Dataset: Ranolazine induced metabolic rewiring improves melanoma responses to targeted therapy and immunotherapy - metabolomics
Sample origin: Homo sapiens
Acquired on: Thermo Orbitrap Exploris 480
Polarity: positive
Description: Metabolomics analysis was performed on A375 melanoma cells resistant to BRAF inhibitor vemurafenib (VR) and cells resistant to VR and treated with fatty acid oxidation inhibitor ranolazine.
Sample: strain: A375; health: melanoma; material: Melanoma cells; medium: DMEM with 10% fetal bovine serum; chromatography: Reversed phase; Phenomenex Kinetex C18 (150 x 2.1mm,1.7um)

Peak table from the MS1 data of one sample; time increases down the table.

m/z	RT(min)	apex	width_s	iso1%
91.028	3.87	4.2e5	7	-
312.943	3.87	4.2e5	4	-
83.517	3.87	3.4e5	4	-
124.041	3.87	1.9e5	3	-
282.910	3.87	1.6e5	6	-
124.544	3.87	1.4e5	4	-
95.546	3.87	1.4e5	2	-
182.962	3.87	9.3e4	6	-
139.018	3.87	6.0e5	4	-
132.004	3.87	3.2e5	6	-
84.960	3.87	3.0e5	3	-
93.504	3.87	2.5e5	4	-
79.018	3.87	2.1e5	5	-
240.161	3.87	1.8e5	3	-
116.015	3.87	1.7e5	2	-
95.502	3.87	1.4e5	2	-
226.146	3.87	1.4e5	2	-
192.976	3.87	1.3e5	4	-
218.984	3.87	1.3e5	4	-
173.959	3.87	1.3e5	2	-
196.994	3.87	1.2e5	4	-
215.980	3.87	9.9e4	3	-
119.029	3.88	3.6e5	1	-
97.534	3.88	1.9e5	3	-
255.944	3.88	8.2e4	4	-
302.914	3.88	2.2e5	3	-
348.070	3.88	1.3e5	4	-
261.888	3.88	1.2e5	2	-
482.360	3.88	7.0e4	1	-
173.030	3.88	4.0e5	10	-
213.983	3.88	3.9e5	4	-
176.952	3.88	1.3e5	4	-
205.633	3.88	1.1e5	4	-
95.086	3.88	7.2e4	2	-
174.953	3.89	8.2e5	4	-
131.930	3.89	3.5e5	5	-
174.957	3.89	2.9e5	3	-
170.961	3.89	1.6e5	4	-
133.927	3.89	1.5e5	2	-
308.858	3.89	1.2e5	2	-
150.988	3.89	1.1e5	8	-
215.983	3.89	9.1e4	4	-
99.034	3.89	7.1e4	2	-
117.028	3.89	1.4e5	3	-
162.076	3.89	6.8e4	9	-
193.989	3.90	9.1e4	7	-
181.996	3.90	8.7e4	3	-
101.071	3.90	1.1e5	2	-
101.012	3.90	5.0e4	2	-
184.003	3.91	2.6e5	2	-
199.975	3.91	2.4e5	3	-
201.976	3.91	2.4e5	5	-
166.991	3.91	9.0e4	9	-
203.971	3.91	1.2e5	2	-
142.976	3.91	8.8e4	2	-
114.022	3.91	7.9e4	2	-
127.112	3.91	4.2e4	4	-
74.060	3.92	2.9e5	29	-
168.999	3.92	1.3e5	9	-
193.504	3.92	1.1e5	5	-
114.091	3.92	6.0e4	2	-
403.215	3.92	5.9e4	4	-
124.041	3.92	5.7e4	2	-
137.538	3.92	4.3e4	4	-
149.988	3.92	7.3e5	10	-
255.196	3.92	5.8e4	4	-
117.024	3.92	2.3e5	5	-
133.033	3.92	5.3e4	2	-
184.986	3.93	7.6e5	3	-
113.029	3.93	1.3e5	3	-
119.029	3.93	8.8e4	4	-
155.003	3.93	8.1e4	8	-
129.018	3.93	5.1e4	4	-
155.975	3.93	4.3e4	2	-
127.972	3.93	1.1e5	9	-
209.154	3.93	5.1e4	4	-
96.961	3.93	4.1e4	2	-
96.011	3.94	2.0e5	7	-
140.951	3.94	1.5e5	12	-
115.527	3.94	8.8e4	7	-
110.523	3.94	5.6e4	2	-
298.246	3.94	4.8e4	47	-
145.986	3.94	3.9e4	4	-
359.149	3.94	1.6e5	30	-
172.991	3.94	1.3e5	5	-
179.991	3.94	4.4e4	2	-
272.230	3.94	4.2e4	2	-
179.064	3.95	5.4e4	7	-
114.017	3.95	1.2e5	4	-
270.106	3.95	5.1e4	2	-
225.185	3.95	4.8e4	6	-
169.134	3.95	4.0e4	3	-
137.037	3.96	2.5e5	8	-
125.530	3.96	2.2e5	8	-
181.996	3.96	1.6e5	6	-
185.989	3.96	4.8e4	2	-
325.921	3.96	4.7e4	9	-
610.184	3.96	9.1e4	22	-
175.131	3.96	4.4e4	16	-
105.016	3.97	2.6e5	8	-
231.971	3.97	7.0e4	9	-
166.004	3.97	6.1e4	8	-
114.022	3.97	5.6e4	2	-
130.540	3.97	5.0e4	3	-
142.967	3.97	4.2e4	4	-
307.511	3.97	4.0e4	4	-
199.029	3.97	7.3e5	9	8
171.101	3.97	4.1e4	5	-
249.593	3.97	6.0e4	3	-
376.176	3.97	5.1e4	2	-
163.018	3.98	6.4e4	8	-
103.508	3.98	3.7e4	2	-
171.034	3.98	1.8e5	8	-
247.943	3.98	1.5e5	5	-
204.045	3.98	7.9e4	5	-
403.249	3.98	5.6e4	5	-
577.967	3.98	4.1e4	2	-
128.019	3.98	4.0e4	4	-
403.214	3.99	4.9e4	3	-
185.117	3.99	3.9e4	2	-
191.001	3.99	3.8e4	2	-
130.008	3.99	5.7e5	15	-
148.019	3.99	2.4e5	14	-
161.050	3.99	1.8e5	12	-
116.976	3.99	6.8e4	2	-
427.221	3.99	6.2e4	6	-
175.018	3.99	6.0e4	8	-
241.180	3.99	4.4e4	3	-
263.237	3.99	4.3e4	3	-
360.152	3.99	4.1e4	7	-
179.061	3.99	4.1e4	3	-
227.410	4.00	1.5e5	2	-
106.992	4.00	7.5e4	11	-
200.766	4.00	5.1e4	5	-
118.050	4.00	4.2e4	4	-
176.013	4.00	4.1e5	11	-
163.046	4.01	4.4e4	14	-
281.267	4.01	4.0e4	61	-
376.176	4.01	4.9e4	7	-
227.408	4.02	1.5e5	4	-
114.017	4.02	5.1e4	3	-
299.277	4.02	5.3e4	6	-
272.230	4.02	3.8e4	3	-
111.541	4.03	5.8e4	8	-
270.142	4.04	3.9e4	18	-
103.032	4.04	4.6e4	5	-
171.101	4.04	4.4e4	5	-
113.547	4.04	3.9e4	3	-
112.520	4.05	9.2e4	5	-
94.546	4.06	1.6e5	7	-
129.091	4.06	4.0e4	6	-
114.017	4.06	4.7e4	5	-
168.102	4.07	3.7e4	4	-
195.119	4.08	4.8e4	17	-
162.076	4.08	4.6e4	33	-
108.023	4.08	4.4e4	5	-
411.021	4.08	4.1e4	3	-
403.219	4.08	3.9e4	3	-
156.138	4.08	3.8e4	49	-
173.078	4.09	6.4e4	24	-
185.116	4.09	4.0e4	6	-
154.486	4.09	4.0e4	2	-
113.029	4.10	4.4e4	5	-
241.607	4.10	3.7e4	3	-
143.070	4.10	4.2e4	6	-
99.034	4.10	4.0e4	5	-
301.474	4.11	1.5e5	20	-
321.987	4.11	1.0e5	15	-
151.096	4.11	4.0e4	5	-
239.128	4.11	3.8e4	6	-
99.512	4.12	5.5e5	4	-
183.988	4.12	6.2e4	4	-
578.914	4.13	6.4e4	16	-
119.029	4.13	4.5e4	6	-
156.066	4.15	3.9e4	12	-
199.988	4.15	1.9e5	41	-
594.158	4.15	3.8e4	8	-
163.112	4.16	3.7e4	6	-
94.547	4.16	8.8e4	4	-
190.993	4.16	8.4e4	23	-
113.517	4.17	9.9e4	11	-
145.986	4.17	3.8e4	9	-
178.086	4.17	3.7e4	8	-
99.014	4.18	2.3e5	5	-
93.004	4.19	1.1e5	12	-
183.988	4.19	4.1e4	2	-
114.517	4.20	4.2e4	8	-
381.131	4.21	5.7e4	23	-
94.003	4.21	5.9e4	8	-
191.978	4.22	4.5e4	12	-
183.988	4.22	4.3e4	2	-
102.010	4.24	5.2e4	14	-
171.102	4.24	5.9e4	6	-
376.176	4.24	3.8e4	5	-
99.014	4.25	2.0e5	5	-
360.152	4.26	4.0e4	5	-
90.009	4.27	1.9e5	12	-
177.055	4.27	4.0e4	28	-
169.977	4.28	3.7e4	15	-
112.520	4.28	3.8e4	5	-
